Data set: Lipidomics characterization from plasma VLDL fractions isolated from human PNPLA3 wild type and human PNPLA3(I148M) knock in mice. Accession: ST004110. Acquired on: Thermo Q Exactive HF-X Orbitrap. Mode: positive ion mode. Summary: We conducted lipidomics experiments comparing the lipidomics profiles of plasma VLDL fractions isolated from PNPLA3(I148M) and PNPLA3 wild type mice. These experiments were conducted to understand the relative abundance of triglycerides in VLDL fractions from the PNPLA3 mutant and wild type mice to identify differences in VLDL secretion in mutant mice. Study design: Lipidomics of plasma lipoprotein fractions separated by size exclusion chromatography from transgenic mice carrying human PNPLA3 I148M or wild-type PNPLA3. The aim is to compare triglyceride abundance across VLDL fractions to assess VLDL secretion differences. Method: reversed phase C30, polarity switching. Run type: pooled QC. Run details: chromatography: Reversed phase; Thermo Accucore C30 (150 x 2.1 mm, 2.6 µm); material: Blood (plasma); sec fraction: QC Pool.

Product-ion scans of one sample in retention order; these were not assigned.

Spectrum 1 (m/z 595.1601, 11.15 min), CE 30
m/z | relative abundance
--- | ---
69.045 | 60
73.047 | 93
91.058 | 100
167.055 | 24
285.009 | 64
287.006 | 32
299.061 | 30
323.987 | 26
392.442 | 28
464.999 | 25

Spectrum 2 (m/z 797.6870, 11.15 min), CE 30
m/z | relative abundance
--- | ---
56.050 | 1
96.081 | 2
97.076 | 100
111.092 | 2
113.107 | 3
184.073 | 5
384.324 | 2
546.711 | 1
589.846 | 1
645.918 | 1

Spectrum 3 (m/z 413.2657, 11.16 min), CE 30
m/z | relative abundance
--- | ---
60.896 | 9
66.950 | 9
211.123 | 14
211.134 | 100
211.147 | 22
251.224 | 12

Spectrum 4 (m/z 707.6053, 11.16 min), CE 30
m/z | relative abundance
--- | ---
165.183 | 1
184.073 | 6
185.076 | 1
216.972 | 1
276.012 | 1
395.230 | 1
522.488 | 1
699.420 | 1
707.604 | 100

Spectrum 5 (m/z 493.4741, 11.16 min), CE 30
m/z | relative abundance
--- | ---
69.045 | 53
73.047 | 4
93.037 | 4
117.961 | 4
201.787 | 4
288.220 | 4
308.938 | 4
452.362 | 7
493.472 | 100

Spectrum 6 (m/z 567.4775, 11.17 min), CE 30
m/z | relative abundance
--- | ---
69.045 | 55
134.841 | 10
197.097 | 10
210.194 | 70
210.208 | 96
210.218 | 22
249.033 | 12
307.816 | 13
567.485 | 100

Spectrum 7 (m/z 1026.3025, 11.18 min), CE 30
m/z | relative abundance
--- | ---
89.969 | 8
210.931 | 100
210.943 | 22
220.195 | 9
589.725 | 10
679.633 | 11
718.993 | 11
891.615 | 11
1021.315 | 11

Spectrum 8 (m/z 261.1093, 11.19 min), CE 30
m/z | relative abundance
--- | ---
74.934 | 5
91.870 | 5
94.967 | 6
173.080 | 9
189.013 | 5
261.109 | 100

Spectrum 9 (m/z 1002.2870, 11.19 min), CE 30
m/z | relative abundance
--- | ---
73.047 | 74
91.058 | 100
285.009 | 50
287.007 | 44
299.061 | 43
301.059 | 36
356.070 | 39
357.065 | 65
361.026 | 52
362.027 | 40

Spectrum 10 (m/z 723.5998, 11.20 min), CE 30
m/z | relative abundance
--- | ---
59.061 | 3
105.870 | 1
161.842 | 1
170.956 | 1
257.257 | 1
346.726 | 1
614.609 | 1
701.415 | 2
707.545 | 1
723.599 | 100

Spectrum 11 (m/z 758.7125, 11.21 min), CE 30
m/z | relative abundance
--- | ---
60.081 | 1
74.097 | 4
86.097 | 6
125.000 | 2
184.073 | 100

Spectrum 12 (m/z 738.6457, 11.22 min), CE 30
m/z | relative abundance
--- | ---
86.097 | 5
104.107 | 1
125.000 | 2
184.073 | 100
211.126 | 1

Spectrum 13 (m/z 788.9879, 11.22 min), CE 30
m/z | relative abundance
--- | ---
102.092 | 100
303.254 | 76
343.855 | 68
356.814 | 70
384.326 | 90
452.129 | 77
534.526 | 84
591.219 | 77
603.690 | 76
605.511 | 73

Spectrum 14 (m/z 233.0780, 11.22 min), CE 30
m/z | relative abundance
--- | ---
59.898 | 24
59.962 | 26
63.911 | 25
168.046 | 27
213.946 | 91
233.078 | 100

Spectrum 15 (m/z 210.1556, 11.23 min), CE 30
m/z | relative abundance
--- | ---
59.050 | 11
60.081 | 10
144.164 | 10
166.161 | 10
168.076 | 100
193.133 | 12

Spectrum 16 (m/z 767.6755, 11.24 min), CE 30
m/z | relative abundance
--- | ---
83.061 | 100
105.070 | 1
184.073 | 5
315.981 | 1
384.325 | 5
386.341 | 5
423.840 | 2
500.000 | 1
603.710 | 2
699.390 | 3

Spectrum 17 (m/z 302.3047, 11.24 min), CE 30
m/z | relative abundance
--- | ---
64.967 | 4
108.104 | 4
261.109 | 5
267.248 | 4
302.304 | 100

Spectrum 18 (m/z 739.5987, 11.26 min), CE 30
m/z | relative abundance
--- | ---
59.061 | 1
83.061 | 2
86.097 | 5
125.000 | 1
184.073 | 100
185.076 | 12
739.593 | 1

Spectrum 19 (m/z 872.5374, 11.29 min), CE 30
m/z | relative abundance
--- | ---
65.034 | 13
86.097 | 57
112.957 | 14
146.070 | 13
146.981 | 87
212.794 | 100
243.290 | 14
353.290 | 14
621.485 | 67
745.463 | 16

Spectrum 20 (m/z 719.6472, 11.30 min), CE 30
m/z | relative abundance
--- | ---
53.912 | 14
73.915 | 15
118.007 | 14
210.989 | 75
211.002 | 100
212.835 | 14
262.079 | 16
384.327 | 17
385.329 | 25
402.354 | 22

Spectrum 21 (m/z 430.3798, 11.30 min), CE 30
m/z | relative abundance
--- | ---
164.083 | 62
165.091 | 93
205.123 | 17
211.158 | 86
211.171 | 74
430.379 | 100

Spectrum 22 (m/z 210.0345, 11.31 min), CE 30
m/z | relative abundance
--- | ---
168.077 | 100
206.222 | 15

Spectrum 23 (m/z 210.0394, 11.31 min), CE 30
m/z | relative abundance
--- | ---
59.050 | 19
64.081 | 14
102.070 | 13
109.999 | 13
168.076 | 100
177.857 | 13

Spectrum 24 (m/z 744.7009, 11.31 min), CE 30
m/z | relative abundance
--- | ---
59.061 | 100
60.056 | 26
60.064 | 14
60.082 | 22
105.070 | 17
184.074 | 29
384.326 | 41
386.341 | 96
401.353 | 15
699.305 | 11

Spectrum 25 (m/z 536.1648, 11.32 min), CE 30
m/z | relative abundance
--- | ---
69.045 | 33
111.847 | 15
124.146 | 16
139.885 | 19
149.044 | 17
164.929 | 15
167.056 | 38
184.832 | 21
299.061 | 100
459.283 | 17

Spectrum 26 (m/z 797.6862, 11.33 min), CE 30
m/z | relative abundance
--- | ---
61.979 | 1
70.971 | 1
97.076 | 100
111.092 | 1
113.108 | 2
162.955 | 1
184.073 | 5
207.875 | 1
305.741 | 1
699.982 | 1

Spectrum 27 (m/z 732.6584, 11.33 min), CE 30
m/z | relative abundance
--- | ---
60.081 | 1
86.097 | 5
89.060 | 3
125.000 | 2
133.086 | 2
184.073 | 100
384.325 | 6
401.351 | 2

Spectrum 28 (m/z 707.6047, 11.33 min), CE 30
m/z | relative abundance
--- | ---
61.968 | 1
82.960 | 1
130.152 | 1
137.049 | 1
184.073 | 4
226.840 | 1
286.805 | 1
534.074 | 1
536.159 | 1
707.604 | 100

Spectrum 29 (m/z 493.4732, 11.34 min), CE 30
m/z | relative abundance
--- | ---
59.050 | 4
69.045 | 49
75.026 | 6
93.037 | 4
134.863 | 4
144.108 | 4
177.944 | 4
226.173 | 4
407.799 | 4
493.472 | 100

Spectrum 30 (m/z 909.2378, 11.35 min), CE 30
m/z | relative abundance
--- | ---
73.047 | 11
91.058 | 15
283.018 | 100
285.009 | 14
299.061 | 11
341.304 | 10
355.068 | 13
356.070 | 14
359.027 | 15
701.182 | 6

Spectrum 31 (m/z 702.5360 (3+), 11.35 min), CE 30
m/z | relative abundance
--- | ---
355.298 | 7
356.302 | 7
368.302 | 5
384.325 | 79
385.328 | 100
386.341 | 11
401.352 | 48
402.355 | 61
403.367 | 5
666.599 | 19

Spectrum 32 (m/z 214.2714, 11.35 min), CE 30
m/z | relative abundance
--- | ---
152.092 | 20
161.133 | 21
190.941 | 20
191.023 | 100

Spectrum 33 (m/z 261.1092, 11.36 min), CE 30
m/z | relative abundance
--- | ---
63.022 | 6
203.857 | 6
210.062 | 100
261.109 | 92

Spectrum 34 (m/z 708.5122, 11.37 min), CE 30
m/z | relative abundance
--- | ---
89.060 | 21
133.086 | 13
222.149 | 9
233.766 | 10
313.124 | 10
439.201 | 12
495.265 | 100
512.073 | 10
551.328 | 47
699.875 | 13

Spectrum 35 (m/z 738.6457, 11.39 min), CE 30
m/z | relative abundance
--- | ---
60.081 | 2
74.097 | 1
86.097 | 4
104.107 | 1
125.000 | 1
184.073 | 100

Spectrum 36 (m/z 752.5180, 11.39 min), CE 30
m/z | relative abundance
--- | ---
61.060 | 39
80.035 | 52
89.060 | 53
104.107 | 85
184.073 | 100
268.087 | 42
295.734 | 50
699.257 | 93

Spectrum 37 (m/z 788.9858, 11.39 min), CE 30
m/z | relative abundance
--- | ---
86.097 | 97
184.073 | 83
209.756 | 52
222.768 | 52
330.006 | 55
384.325 | 100
504.337 | 53
544.545 | 55
699.427 | 77
736.743 | 55

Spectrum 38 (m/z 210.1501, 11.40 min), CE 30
m/z | relative abundance
--- | ---
90.040 | 11
132.154 | 12
161.911 | 10
168.077 | 100
197.898 | 12

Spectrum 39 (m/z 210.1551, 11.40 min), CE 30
m/z | relative abundance
--- | ---
66.920 | 11
108.930 | 10
120.980 | 12
132.926 | 13
138.892 | 11
168.077 | 100
195.252 | 11

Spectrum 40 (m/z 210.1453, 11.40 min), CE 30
m/z | relative abundance
--- | ---
52.923 | 13
69.089 | 15
165.120 | 14
165.952 | 17
168.077 | 100
189.914 | 13
193.123 | 13
193.133 | 18
196.129 | 14
210.149 | 20

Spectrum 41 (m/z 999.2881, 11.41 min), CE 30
m/z | relative abundance
--- | ---
73.047 | 88
91.058 | 89
285.009 | 91
286.989 | 36
299.060 | 59
300.063 | 33
355.069 | 97
356.069 | 52
359.027 | 100
360.027 | 48

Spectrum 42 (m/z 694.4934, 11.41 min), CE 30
m/z | relative abundance
--- | ---
85.953 | 8
152.824 | 8
251.152 | 8
400.965 | 9
439.202 | 15
495.264 | 100
551.328 | 51
669.993 | 12
680.165 | 9
680.387 | 8

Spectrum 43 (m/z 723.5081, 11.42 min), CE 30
m/z | relative abundance
--- | ---
59.061 | 23
60.081 | 31
146.982 | 20
161.897 | 12
333.781 | 12
383.139 | 11
439.204 | 20
495.266 | 100
551.328 | 37
700.415 | 22

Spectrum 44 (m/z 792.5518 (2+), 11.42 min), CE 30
m/z | relative abundance
--- | ---
111.092 | 8
130.159 | 11
133.086 | 10
146.981 | 50
184.073 | 100
302.563 | 24
575.501 | 7
597.482 | 21
621.484 | 32
745.480 | 8

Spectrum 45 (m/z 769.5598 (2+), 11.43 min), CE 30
m/z | relative abundance
--- | ---
146.982 | 21
184.073 | 100
302.561 | 38
384.326 | 15
386.341 | 17
478.328 | 15
502.328 | 11
597.483 | 12
700.443 | 11
1517.192 | 11

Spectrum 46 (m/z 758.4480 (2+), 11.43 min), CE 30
m/z | relative abundance
--- | ---
125.000 | 3
184.073 | 100
185.077 | 1

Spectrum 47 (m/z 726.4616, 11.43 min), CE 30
m/z | relative abundance
--- | ---
61.990 | 6
67.061 | 6
73.047 | 10
91.058 | 12
167.055 | 7
429.391 | 7
685.434 | 100
687.607 | 8
699.800 | 7
707.974 | 7

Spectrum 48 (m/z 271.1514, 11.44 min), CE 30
m/z | relative abundance
--- | ---
67.984 | 4
128.149 | 4
163.996 | 6
189.102 | 4
211.094 | 10
229.105 | 13
241.255 | 4
255.215 | 4
271.151 | 100

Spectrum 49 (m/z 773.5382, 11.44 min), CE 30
m/z | relative abundance
--- | ---
61.993 | 3
72.071 | 3
98.119 | 3
111.092 | 100
355.662 | 3
406.137 | 3
411.206 | 3
479.765 | 3
699.649 | 4
705.929 | 4

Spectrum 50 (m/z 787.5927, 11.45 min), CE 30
m/z | relative abundance
--- | ---
86.097 | 8
184.073 | 100
185.077 | 33
186.077 | 26
187.081 | 3
213.779 | 9
213.792 | 7
272.768 | 3
293.083 | 3
515.781 | 3

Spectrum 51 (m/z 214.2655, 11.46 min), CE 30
m/z | relative abundance
--- | ---
74.952 | 27
95.086 | 61
110.120 | 31
112.076 | 31
126.134 | 32
149.922 | 32
190.115 | 33
191.024 | 100
210.228 | 28
211.179 | 29

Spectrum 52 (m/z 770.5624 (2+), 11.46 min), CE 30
m/z | relative abundance
--- | ---
146.981 | 6
184.073 | 100
189.787 | 3
302.558 | 17
364.198 | 4
502.328 | 7
598.492 | 5
699.973 | 4
1049.808 | 3
1134.275 | 4

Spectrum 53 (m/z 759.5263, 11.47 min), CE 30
m/z | relative abundance
--- | ---
60.081 | 1
86.097 | 6
87.100 | 1
97.076 | 2
125.000 | 2
184.073 | 100
185.077 | 24
186.077 | 10

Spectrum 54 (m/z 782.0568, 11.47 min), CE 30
m/z | relative abundance
--- | ---
60.081 | 1
86.097 | 7
125.000 | 2
146.982 | 4
184.073 | 100

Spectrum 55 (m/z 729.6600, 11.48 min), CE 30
m/z | relative abundance
--- | ---
105.070 | 28
184.073 | 69
384.326 | 83
386.340 | 100
401.352 | 13
403.366 | 12
412.357 | 33
492.372 | 11
512.099 | 10
661.428 | 10

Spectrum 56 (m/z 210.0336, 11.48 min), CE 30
m/z | relative abundance
--- | ---
55.070 | 16
57.021 | 14
138.020 | 14
151.981 | 16
168.077 | 100
183.153 | 15
197.835 | 16

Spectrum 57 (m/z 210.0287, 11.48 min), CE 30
m/z | relative abundance
--- | ---
168.077 | 100
193.134 | 20
196.867 | 20

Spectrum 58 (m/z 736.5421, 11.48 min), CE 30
m/z | relative abundance
--- | ---
59.916 | 5
74.097 | 100
175.997 | 5
184.073 | 8
216.856 | 4
466.199 | 4
495.264 | 21
551.326 | 8
699.313 | 8

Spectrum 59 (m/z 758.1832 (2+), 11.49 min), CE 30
m/z | relative abundance
--- | ---
125.000 | 2
184.073 | 100

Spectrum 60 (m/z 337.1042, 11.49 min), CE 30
m/z | relative abundance
--- | ---
67.998 | 14
81.003 | 14
119.978 | 12
154.896 | 12
167.083 | 11
246.027 | 13
250.245 | 13
337.104 | 100

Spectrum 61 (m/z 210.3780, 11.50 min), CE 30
m/z | relative abundance
--- | ---
59.050 | 11
168.076 | 100
178.979 | 12
183.830 | 14

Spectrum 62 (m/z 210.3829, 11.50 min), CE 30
m/z | relative abundance
--- | ---
58.995 | 17
68.935 | 14
89.095 | 16
117.057 | 16
168.076 | 100
175.098 | 15
192.123 | 16
193.133 | 16

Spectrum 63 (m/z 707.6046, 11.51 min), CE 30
m/z | relative abundance
--- | ---
161.902 | 2
184.073 | 5
185.077 | 2
189.168 | 1
288.916 | 1
428.065 | 2
647.686 | 1
707.604 | 100

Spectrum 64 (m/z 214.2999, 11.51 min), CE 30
m/z | relative abundance
--- | ---
52.981 | 22
81.070 | 30
88.026 | 22
106.051 | 27
122.053 | 25
158.143 | 23
161.132 | 35
191.024 | 100
205.081 | 24

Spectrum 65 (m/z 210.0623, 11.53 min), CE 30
m/z | relative abundance
--- | ---
77.033 | 14
168.076 | 100
176.096 | 16

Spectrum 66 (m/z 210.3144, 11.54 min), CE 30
m/z | relative abundance
--- | ---
53.012 | 14
59.050 | 18
66.913 | 16
168.076 | 100
170.067 | 14
197.879 | 16

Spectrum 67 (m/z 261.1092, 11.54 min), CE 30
m/z | relative abundance
--- | ---
173.081 | 10
213.255 | 32
213.269 | 13
261.109 | 100

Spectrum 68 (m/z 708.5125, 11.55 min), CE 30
m/z | relative abundance
--- | ---
55.028 | 3
55.030 | 3
57.070 | 2
288.998 | 2
439.202 | 10
495.265 | 100
495.307 | 4
551.327 | 54
551.376 | 3
607.388 | 14

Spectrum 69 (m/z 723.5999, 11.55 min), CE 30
m/z | relative abundance
--- | ---
59.061 | 3
60.081 | 9
61.986 | 1
146.981 | 2
439.203 | 3
495.265 | 21
496.267 | 3
551.327 | 9
552.332 | 2
723.599 | 100

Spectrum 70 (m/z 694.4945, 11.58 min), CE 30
m/z | relative abundance
--- | ---
55.028 | 4
55.030 | 2
252.997 | 2
330.353 | 2
439.202 | 17
495.265 | 100
544.909 | 2
551.327 | 52
581.965 | 3
607.390 | 11

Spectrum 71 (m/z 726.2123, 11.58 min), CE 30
m/z | relative abundance
--- | ---
73.047 | 12
91.058 | 15
149.045 | 5
167.055 | 7
239.094 | 7
299.061 | 5
359.027 | 6
381.383 | 7
460.950 | 6
685.434 | 100

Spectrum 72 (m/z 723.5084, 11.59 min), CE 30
m/z | relative abundance
--- | ---
57.071 | 6
59.061 | 11
60.081 | 34
146.981 | 7
439.202 | 20
495.265 | 100
496.269 | 9
551.327 | 39
552.329 | 5
699.630 | 4

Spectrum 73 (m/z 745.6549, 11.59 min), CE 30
m/z | relative abundance
--- | ---
59.061 | 1
83.061 | 100
355.299 | 1
384.325 | 16
386.341 | 1
387.344 | 1
401.351 | 5
685.434 | 2

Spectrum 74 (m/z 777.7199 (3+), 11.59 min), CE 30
m/z | relative abundance
--- | ---
302.562 | 54
478.327 | 80
479.333 | 18
502.328 | 100
575.504 | 22
645.627 | 87
664.266 | 21
699.997 | 14
796.512 | 30
820.515 | 14

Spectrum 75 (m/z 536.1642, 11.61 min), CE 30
m/z | relative abundance
--- | ---
69.045 | 29
83.012 | 18
103.847 | 18
141.954 | 19
153.051 | 19
167.055 | 33
281.050 | 24
299.061 | 100
344.974 | 23
378.025 | 18

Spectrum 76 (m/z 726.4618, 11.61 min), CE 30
m/z | relative abundance
--- | ---
73.047 | 13
91.058 | 11
149.045 | 5
167.055 | 12
239.094 | 6
299.061 | 5
344.976 | 5
460.952 | 5
685.434 | 100
685.501 | 5

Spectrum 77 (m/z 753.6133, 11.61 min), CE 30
m/z | relative abundance
--- | ---
60.081 | 1
86.097 | 5
97.076 | 4
125.000 | 1
184.073 | 100
700.223 | 1

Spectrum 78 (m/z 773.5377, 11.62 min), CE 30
m/z | relative abundance
--- | ---
74.056 | 1
83.898 | 1
111.092 | 100
176.940 | 1
213.060 | 8
467.737 | 1
743.666 | 1

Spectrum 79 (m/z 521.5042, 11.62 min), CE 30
m/z | relative abundance
--- | ---
69.045 | 59
75.026 | 7
210.021 | 15
210.031 | 100
304.694 | 6
482.041 | 6
491.543 | 5
505.835 | 5
519.905 | 6
521.504 | 78

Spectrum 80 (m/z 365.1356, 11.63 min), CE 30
m/z | relative abundance
--- | ---
135.164 | 14
139.144 | 14
161.890 | 12
166.206 | 13
193.943 | 12
195.159 | 14
211.955 | 100
211.967 | 25
307.136 | 13
365.135 | 61

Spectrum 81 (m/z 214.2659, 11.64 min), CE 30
m/z | relative abundance
--- | ---
95.086 | 17
154.086 | 20
171.846 | 17
191.024 | 100

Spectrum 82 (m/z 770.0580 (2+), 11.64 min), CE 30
m/z | relative abundance
--- | ---
146.982 | 8
184.073 | 100
212.494 | 36
302.563 | 11
502.328 | 16
519.255 | 7
559.841 | 6
575.505 | 6
597.480 | 8
1044.409 | 6

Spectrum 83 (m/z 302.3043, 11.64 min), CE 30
m/z | relative abundance
--- | ---
86.914 | 5
261.109 | 7
284.172 | 4
302.305 | 100

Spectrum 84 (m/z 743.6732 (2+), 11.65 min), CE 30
m/z | relative abundance
--- | ---
110.993 | 11
184.073 | 31
211.894 | 100
302.557 | 24
418.993 | 16
528.888 | 11
564.402 | 12
602.522 | 32
840.898 | 12
1243.443 | 11

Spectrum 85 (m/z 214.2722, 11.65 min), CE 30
m/z | relative abundance
--- | ---
52.305 | 18
54.380 | 18
68.535 | 16
69.361 | 17
72.431 | 17
74.850 | 17
102.287 | 18
105.602 | 18
162.992 | 19
191.024 | 100

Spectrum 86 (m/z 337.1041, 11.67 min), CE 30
m/z | relative abundance
--- | ---
90.109 | 8
127.003 | 8
145.820 | 9
196.062 | 9
270.867 | 10
307.141 | 10
337.104 | 100

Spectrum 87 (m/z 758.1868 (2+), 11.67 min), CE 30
m/z | relative abundance
--- | ---
125.000 | 2
184.073 | 100

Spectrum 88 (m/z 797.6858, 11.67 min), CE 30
m/z | relative abundance
--- | ---
86.097 | 3
97.076 | 100
113.108 | 2
162.956 | 3
184.073 | 20
185.076 | 2
212.060 | 1
337.034 | 1
384.326 | 2
431.403 | 1

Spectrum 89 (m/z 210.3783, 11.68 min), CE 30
m/z | relative abundance
--- | ---
59.050 | 19
75.949 | 15
88.916 | 15
88.962 | 17
119.882 | 15
168.077 | 100
195.104 | 16

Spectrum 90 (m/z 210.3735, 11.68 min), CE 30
m/z | relative abundance
--- | ---
51.066 | 15
58.005 | 17
144.092 | 16
150.066 | 22
161.831 | 18
168.077 | 100
193.133 | 18
194.902 | 16

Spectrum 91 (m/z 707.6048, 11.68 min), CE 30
m/z | relative abundance
--- | ---
182.045 | 1
184.073 | 2
189.179 | 1
214.901 | 1
323.246 | 1
338.841 | 1
411.018 | 1
495.265 | 3
675.819 | 1
707.604 | 100

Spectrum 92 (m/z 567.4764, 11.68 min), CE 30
m/z | relative abundance
--- | ---
51.006 | 7
51.981 | 8
55.906 | 8
69.045 | 44
78.876 | 8
187.126 | 7
210.179 | 13
210.191 | 100
488.937 | 7
549.481 | 16

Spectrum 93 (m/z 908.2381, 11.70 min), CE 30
m/z | relative abundance
--- | ---
73.047 | 52
91.058 | 56
167.055 | 17
223.063 | 32
225.043 | 29
281.051 | 11
285.009 | 62
299.061 | 71
355.069 | 100
359.028 | 73

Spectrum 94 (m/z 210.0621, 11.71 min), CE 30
m/z | relative abundance
--- | ---
123.896 | 16
168.077 | 100
174.804 | 18
193.134 | 22

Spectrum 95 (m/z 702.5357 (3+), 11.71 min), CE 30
m/z | relative abundance
--- | ---
210.093 | 6
355.299 | 6
356.302 | 8
368.302 | 4
384.325 | 79
385.329 | 100
386.341 | 8
401.352 | 46
402.355 | 56
666.600 | 19

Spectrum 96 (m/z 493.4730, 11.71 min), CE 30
m/z | relative abundance
--- | ---
69.045 | 57
75.027 | 6
397.794 | 5
493.472 | 100

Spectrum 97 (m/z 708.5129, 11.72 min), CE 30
m/z | relative abundance
--- | ---
55.028 | 2
55.030 | 2
57.070 | 3
359.008 | 1
439.203 | 15
495.265 | 100
551.327 | 53
603.740 | 1
607.388 | 12
699.251 | 1

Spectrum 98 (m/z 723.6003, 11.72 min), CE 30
m/z | relative abundance
--- | ---
57.071 | 1
59.061 | 4
60.081 | 12
61.085 | 2
439.203 | 6
495.265 | 30
496.269 | 5
551.327 | 9
552.332 | 2
723.599 | 100

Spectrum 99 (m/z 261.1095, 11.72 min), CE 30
m/z | relative abundance
--- | ---
129.106 | 7
155.070 | 12
261.109 | 100

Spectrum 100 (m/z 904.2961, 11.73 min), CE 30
m/z | relative abundance
--- | ---
73.047 | 11
91.058 | 15
225.042 | 100
227.022 | 12
277.110 | 29
281.051 | 6
285.009 | 18
299.061 | 19
355.069 | 29
359.027 | 19
